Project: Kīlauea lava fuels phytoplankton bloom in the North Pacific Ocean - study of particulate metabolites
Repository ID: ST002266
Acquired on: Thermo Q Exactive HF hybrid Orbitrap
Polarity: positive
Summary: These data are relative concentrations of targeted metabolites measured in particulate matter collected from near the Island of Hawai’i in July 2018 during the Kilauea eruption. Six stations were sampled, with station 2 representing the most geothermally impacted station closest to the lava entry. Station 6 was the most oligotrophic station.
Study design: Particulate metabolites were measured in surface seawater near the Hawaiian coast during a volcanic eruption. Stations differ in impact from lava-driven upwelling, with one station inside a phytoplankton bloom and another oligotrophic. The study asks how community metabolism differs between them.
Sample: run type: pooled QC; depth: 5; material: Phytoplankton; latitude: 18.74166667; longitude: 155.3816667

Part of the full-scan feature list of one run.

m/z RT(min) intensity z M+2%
123.0405 8.10 6.0e5 - -
165.9829 8.10 8.3e4 - -
209.0767 8.10 8.7e4 - -
144.9704 8.10 4.0e4 - -
122.5384 8.10 3.8e4 - -
188.5634 8.11 2.2e5 - -
274.0896 8.11 3.9e4 - -
209.5729 8.11 3.3e4 - -
290.9636 8.11 3.2e4 - -
101.7688 8.12 3.4e4 - -
94.5462 8.12 1.2e5 - -
122.5563 8.12 3.9e4 - -
144.9934 8.12 3.8e4 - -
167.5484 8.13 8.0e4 - -
102.0916 8.13 6.9e4 - -
111.0205 8.14 4.9e5 - -
178.1226 8.14 2.2e5 - -
102.0274 8.14 8.4e4 - -
222.6268 8.14 6.0e4 - -
188.5634 8.16 2.5e5 - -
156.9906 8.16 2.0e5 - -
197.0200 8.16 5.0e4 - -
179.1066 8.16 3.2e4 - -
94.5461 8.17 1.1e5 - -
95.0496 8.18 2.4e5 - -
156.9906 8.19 2.0e5 - -
103.0322 8.19 1.8e5 - -
102.0917 8.19 6.8e4 - -
184.1328 8.19 4.2e4 - -
197.0200 8.19 5.4e4 - -
141.9835 8.19 4.8e4 - -
199.1693 8.19 3.6e4 - -
224.1657 8.20 3.6e4 - -
139.0060 8.20 3.2e4 - -
277.1436 8.21 3.8e4 - -
99.0140 8.21 3.6e4 - -
283.1416 8.21 3.2e4 - -
188.5634 8.22 2.0e5 - -
172.1151 8.22 4.5e4 - -
223.1625 8.22 2.6e5 - -
285.1373 8.22 1.1e5 - -
140.0149 8.22 9.8e4 - -
209.0767 8.23 8.1e4 - -
131.0350 8.23 3.9e4 - -
325.1254 8.23 3.8e4 - -
123.0405 8.23 6.1e5 - -
102.0273 8.23 8.0e4 - -
176.5538 8.23 3.2e4 - -
226.1994 8.24 5.0e4 - -
181.0901 8.24 1.2e5 - -
99.0139 8.25 3.7e4 - -
156.9906 8.26 2.2e5 - -
122.5567 8.26 5.3e4 - -
120.0238 8.26 4.7e4 - -
225.1485 8.26 4.6e4 - -
139.0298 8.26 3.9e4 - -
99.9878 8.28 4.3e4 - -
111.5221 8.28 4.1e4 - -
230.2479 8.28 3.6e4 - -
111.0205 8.28 5.0e5 - -
225.1961 8.28 3.1e5 - -
188.5633 8.28 1.9e5 - -
90.5074 8.28 3.3e4 - -
101.7688 8.29 3.3e4 - -
315.0963 8.30 3.3e4 - -
116.0529 8.30 1.4e5 - -
95.0496 8.31 2.0e5 - -
111.5219 8.31 4.4e4 - -
183.9885 8.31 4.3e4 - -
94.5469 8.31 7.9e4 - -
141.9835 8.31 5.2e4 - -
169.0088 8.32 6.4e4 - -
156.9906 8.33 2.0e5 - -
102.0917 8.33 6.3e4 - -
198.0171 8.33 4.0e4 - -
199.5656 8.33 3.4e4 - -
139.0288 8.34 3.5e4 - -
123.0405 8.35 5.5e5 - -
111.0205 8.35 4.6e5 - -
183.1357 8.35 6.4e4 - -
209.0766 8.35 1.0e5 - -
222.6290 8.35 5.5e4 - -
183.1394 8.36 1.3e5 - -
260.2584 8.36 3.2e4 - -
111.0205 8.36 4.9e5 - -
156.9906 8.36 2.0e5 - -
218.1571 8.37 4.1e4 - -
94.5459 8.39 1.2e5 - -
197.0201 8.39 5.2e4 - -
124.0454 8.39 3.4e4 - -
183.9880 8.39 3.9e4 - -
188.5634 8.40 1.8e5 - -
209.0766 8.40 7.0e4 - -
95.0496 8.41 1.9e5 - -
122.5383 8.41 4.3e4 - -
94.5466 8.41 1.0e5 - -
104.0090 8.41 4.7e4 - -
102.0275 8.42 8.2e4 - -
123.0405 8.43 5.6e5 - -
111.0205 8.43 4.8e5 - -
102.0917 8.43 6.8e4 - -
144.9937 8.43 4.4e4 - -
156.9906 8.44 2.0e5 - -
195.1209 8.44 1.9e5 - -
111.5219 8.44 4.9e4 - -
144.9707 8.44 4.7e4 - -
222.6293 8.44 4.3e4 - -
94.5460 8.45 1.2e5 - -
163.0013 8.46 3.5e4 - -
149.0233 8.46 2.1e5 - -
268.1543 8.46 3.6e4 - -
228.1958 8.47 2.9e5 1 -
222.6273 8.47 5.8e4 - -
141.9835 8.47 4.6e4 - -
156.9906 8.47 1.9e5 - -
197.0200 8.47 5.0e4 - -
104.0307 8.48 6.0e5 - -
111.0205 8.48 4.8e5 - -
102.0916 8.48 5.9e4 - -
188.5634 8.50 1.9e5 - -
214.9862 8.50 5.0e4 - -
449.1490 8.50 4.3e4 - -
102.0916 8.50 6.7e4 - -
95.0496 8.51 1.8e5 - -
103.0329 8.51 1.4e5 - -
111.0235 8.51 3.7e4 - -
111.5221 8.52 5.6e4 - -
183.9884 8.52 4.6e4 - -
102.5328 8.53 3.8e5 - -
188.5634 8.53 1.8e5 - -
95.0496 8.53 2.0e5 - -
125.0381 8.53 8.8e4 - -
122.5562 8.54 5.1e4 - -
214.9861 8.54 4.5e4 - -
172.1696 8.54 3.8e4 - -
111.0205 8.56 4.8e5 - -
144.9704 8.56 4.0e4 - -
139.0065 8.56 3.4e4 - -
156.9906 8.57 2.0e5 - -
94.5461 8.57 1.1e5 - -
276.0148 8.57 9.8e4 - -
235.1329 8.57 3.6e4 - -
167.5484 8.57 8.1e4 - -
209.0767 8.57 7.5e4 - -
269.2110 8.57 5.1e4 - -
188.5634 8.58 2.2e5 - -
111.0211 8.59 3.9e5 - -
141.9836 8.59 4.3e4 - -
284.0409 8.59 4.1e4 - -
328.1642 8.59 3.6e4 - -
143.5621 8.59 3.5e4 - -
94.5463 8.59 1.0e5 - -
200.9911 8.60 4.2e4 - -
95.0496 8.61 2.1e5 - -
311.1853 8.61 4.4e5 1 -
188.5634 8.61 2.0e5 - -
356.2431 8.62 4.7e4 - -
90.0089 8.62 3.8e4 - -
101.7688 8.62 3.7e4 - -
271.0028 8.62 6.2e4 - -
102.0409 8.63 9.6e4 - -
245.1748 8.63 5.9e4 - -
203.6043 8.63 3.1e4 - -
95.0496 8.63 1.7e5 - -
198.0172 8.63 3.6e4 - -
365.1748 8.63 3.5e4 - -
122.5562 8.64 4.8e4 - -
102.0917 8.64 6.8e4 - -
99.0142 8.64 3.9e4 - -
103.0375 8.65 1.0e5 - -
94.5465 8.65 1.0e5 - -
156.9906 8.66 2.0e5 - -
188.5634 8.66 1.9e5 2 -
111.0235 8.66 4.0e4 - -
176.5537 8.67 3.3e4 - -
209.0766 8.68 8.1e4 - -
183.9884 8.68 4.3e4 - -
94.5463 8.69 1.1e5 - -
123.0405 8.69 5.4e5 - -
156.9906 8.69 1.8e5 - -
222.6285 8.69 5.8e4 - -
208.1332 8.70 4.8e4 - -
198.0172 8.70 3.3e4 - -
343.2956 8.70 1.3e5 1 -
110.5206 8.71 1.9e5 - -
181.0477 8.71 1.7e5 - -
111.5221 8.71 4.8e4 - -
277.1799 8.71 4.5e4 - -
111.0206 8.71 5.1e5 - -
200.9910 8.73 4.6e4 - -
119.0856 8.73 3.1e4 - -
156.9906 8.74 1.9e5 - -
94.5463 8.75 1.1e5 - -
122.5384 8.75 4.6e4 - -
144.9936 8.75 4.2e4 - -
139.0288 8.75 3.7e4 - -
95.0496 8.75 1.8e5 - -
387.1802 8.76 1.8e5 1 -
404.2069 8.76 1.2e5 1 -
432.2382 8.76 9.9e4 1 -
